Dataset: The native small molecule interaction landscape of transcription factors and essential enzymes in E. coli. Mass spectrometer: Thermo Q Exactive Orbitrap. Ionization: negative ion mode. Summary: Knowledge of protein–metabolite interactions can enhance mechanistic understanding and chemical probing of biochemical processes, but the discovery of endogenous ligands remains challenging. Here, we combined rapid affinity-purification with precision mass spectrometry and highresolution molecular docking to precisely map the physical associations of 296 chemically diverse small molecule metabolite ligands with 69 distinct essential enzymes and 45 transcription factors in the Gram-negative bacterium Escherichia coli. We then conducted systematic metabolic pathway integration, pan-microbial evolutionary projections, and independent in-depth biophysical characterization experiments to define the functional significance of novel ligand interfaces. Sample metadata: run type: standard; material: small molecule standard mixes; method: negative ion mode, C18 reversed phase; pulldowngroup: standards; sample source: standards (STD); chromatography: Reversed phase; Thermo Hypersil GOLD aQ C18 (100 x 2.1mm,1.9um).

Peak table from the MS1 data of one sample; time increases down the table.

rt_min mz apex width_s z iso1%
1.89 210.904 2.9e4 129 - -
1.89 163.076 2.0e4 117 - -
1.89 198.954 1.9e4 100 - -
1.89 346.856 1.5e4 60 - -
1.89 314.885 1.2e4 36 - -
1.89 398.835 1.2e4 24 - -
1.89 438.799 1.1e4 8 - -
1.89 342.880 1.1e4 28 - -
1.89 359.078 1.0e4 8 - -
1.89 238.900 9.5e3 10 - -
1.89 214.909 9.2e3 16 - -
1.89 592.791 9.1e3 10 - -
1.89 176.952 7.8e3 16 - -
1.91 298.874 1.4e4 75 - -
1.91 438.867 1.1e4 4 - -
1.91 400.886 1.0e4 56 - -
1.91 458.841 8.8e3 10 - -
1.93 263.024 2.2e4 92 - -
1.93 418.827 1.3e4 12 - -
1.93 328.882 9.4e3 7 - -
1.93 362.869 8.2e3 12 - -
1.93 260.922 8.1e3 9 - -
1.94 168.948 4.8e4 126 - -
1.94 201.066 3.3e4 7 - -
1.94 229.037 9.6e3 8 - -
1.94 454.828 8.2e3 12 - -
1.94 284.268 7.5e3 6 - -
1.96 237.924 1.2e4 29 - -
1.96 466.828 1.2e4 7 - -
1.98 454.811 1.4e4 30 - -
1.98 372.890 1.1e4 12 - -
2.00 342.917 9.5e3 6 - -
2.00 159.981 8.7e3 45 - -
2.02 293.994 2.2e4 6 - -
2.02 498.784 1.7e4 66 - -
2.02 374.889 1.1e4 21 - -
2.02 271.119 9.2e3 22 - -
2.04 221.932 1.1e4 78 - -
2.04 187.972 9.0e3 9 - -
2.07 478.120 8.5e4 3 - -
